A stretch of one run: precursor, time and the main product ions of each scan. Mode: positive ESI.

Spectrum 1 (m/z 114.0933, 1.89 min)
strong (>30%): 87.046 96.957

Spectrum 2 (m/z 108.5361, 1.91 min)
strong (>30%): 87.003 89.505 97.518 98.512
medium (5-30%): 96.008

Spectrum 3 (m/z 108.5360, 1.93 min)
strong (>30%): 97.513 98.512
medium (5-30%): 87.002 97.531 100.939

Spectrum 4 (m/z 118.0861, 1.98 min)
strong (>30%): 101.019 110.125 118.084
medium (5-30%): 85.502

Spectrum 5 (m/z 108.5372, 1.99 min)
strong (>30%): 87.002 90.948 96.012
medium (5-30%): 87.120 99.124

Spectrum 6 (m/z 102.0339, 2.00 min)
strong (>30%): 84.959 88.023
medium (5-30%): 88.112

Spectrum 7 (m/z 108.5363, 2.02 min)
strong (>30%): 77.998 87.007 98.015

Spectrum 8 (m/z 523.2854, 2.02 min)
strong (>30%): 226.154 251.035 261.144 276.078 280.125 286.910 337.881 408.232 447.108 456.909 459.862 496.807
medium (5-30%): 190.040 442.362 488.274

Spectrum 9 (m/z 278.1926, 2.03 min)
strong (>30%): 166.982 191.086 195.099 204.091 218.103 221.132 224.899 233.127

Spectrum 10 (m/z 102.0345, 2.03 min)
strong (>30%): 88.022 88.037 97.029
medium (5-30%): 100.035

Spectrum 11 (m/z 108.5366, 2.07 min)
strong (>30%): 90.948 98.512
medium (5-30%): 86.509 89.509 99.534

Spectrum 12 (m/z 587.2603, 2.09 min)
strong (>30%): 268.090 313.117 329.115 373.121 378.188 390.208 587.253
medium (5-30%): 220.993 222.045 230.080 250.086 258.066 276.084 297.139 337.121 373.096 383.137 451.186

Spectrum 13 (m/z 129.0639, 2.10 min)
strong (>30%): 98.517 110.014 111.970 112.750 129.065
medium (5-30%): 127.504

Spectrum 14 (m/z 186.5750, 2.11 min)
strong (>30%): 97.974 124.080 157.057 166.062 169.054 175.071 177.937 178.065 185.025
medium (5-30%): 107.094 124.007 124.974 143.978 151.076 157.007 170.048 176.049 177.982

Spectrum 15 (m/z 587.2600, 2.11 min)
strong (>30%): 183.038 201.055 203.043 221.049 233.126 297.140 309.116 313.113 315.081 354.124 355.090 360.251 371.120 373.095 416.125 542.575 546.727 587.268

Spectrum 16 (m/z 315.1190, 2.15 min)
strong (>30%): 86.100 116.069 132.891 149.059 159.970 272.105 274.092
medium (5-30%): 169.095 268.924 280.285

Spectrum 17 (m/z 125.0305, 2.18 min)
strong (>30%): 97.006 109.030

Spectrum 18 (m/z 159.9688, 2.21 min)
strong (>30%): 97.968 113.965 131.983 141.099 141.955 142.100 143.067
medium (5-30%): 82.867

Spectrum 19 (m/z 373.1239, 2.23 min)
strong (>30%): 159.086 178.046 192.928 243.002 333.078 339.208 353.036 356.023 371.161 373.127
medium (5-30%): 191.218 304.125 356.323

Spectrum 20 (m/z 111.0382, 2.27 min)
strong (>30%): 74.975 87.007 88.024 97.028 99.016 102.037 111.038

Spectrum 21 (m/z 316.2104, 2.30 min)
strong (>30%): 123.116 125.065 153.054 177.090 214.979 250.940 281.114 283.104 297.920 301.092 316.206
medium (5-30%): 149.057

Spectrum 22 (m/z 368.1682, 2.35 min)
strong (>30%): 137.062 160.091 167.068 196.242 201.098 206.101 239.058 298.929 303.116 327.961 329.175 366.135
medium (5-30%): 185.077 211.083 239.741 261.157 271.080 316.121

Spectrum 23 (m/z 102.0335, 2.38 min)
strong (>30%): 88.022 99.530
medium (5-30%): 97.026

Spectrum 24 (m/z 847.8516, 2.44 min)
strong (>30%): 173.089 267.010 269.012 297.094 299.931 359.938 422.202 423.121 452.297 563.981 583.997 684.029 759.914 786.635 788.917 808.007 825.360 843.996

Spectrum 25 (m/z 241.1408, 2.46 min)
strong (>30%): 84.043 97.024 105.034 132.103 155.065 172.977 207.096 220.078 223.120 225.140
medium (5-30%): 141.066

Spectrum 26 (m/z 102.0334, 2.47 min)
strong (>30%): 79.018 97.030
medium (5-30%): 85.118 88.026

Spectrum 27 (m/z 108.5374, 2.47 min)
strong (>30%): 83.976 98.513
medium (5-30%): 98.178 98.632 99.530 100.254 102.194 106.539

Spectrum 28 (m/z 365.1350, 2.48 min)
strong (>30%): 130.103 132.102 140.068 151.106 258.155 282.145 295.120 336.005 365.140
medium (5-30%): 150.081 183.105 185.096 249.227 275.114 276.163 278.905 311.003 338.875

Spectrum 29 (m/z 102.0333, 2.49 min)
strong (>30%): 88.023 91.028 97.028

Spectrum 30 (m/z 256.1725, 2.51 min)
strong (>30%): 89.056 113.880 133.088 134.090 137.060 139.073 147.076 151.034 153.091 157.084 163.071 174.097 175.090 179.114 183.014 213.914 219.211
medium (5-30%): 133.068

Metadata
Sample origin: Homo sapiens
Instrument: maXis
Run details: method: C18 positive ESI, maXis Q-TOF; material: skin swab, Armpit; time: week 9; clinical group: healthy; treatment: personal products resumed
Study: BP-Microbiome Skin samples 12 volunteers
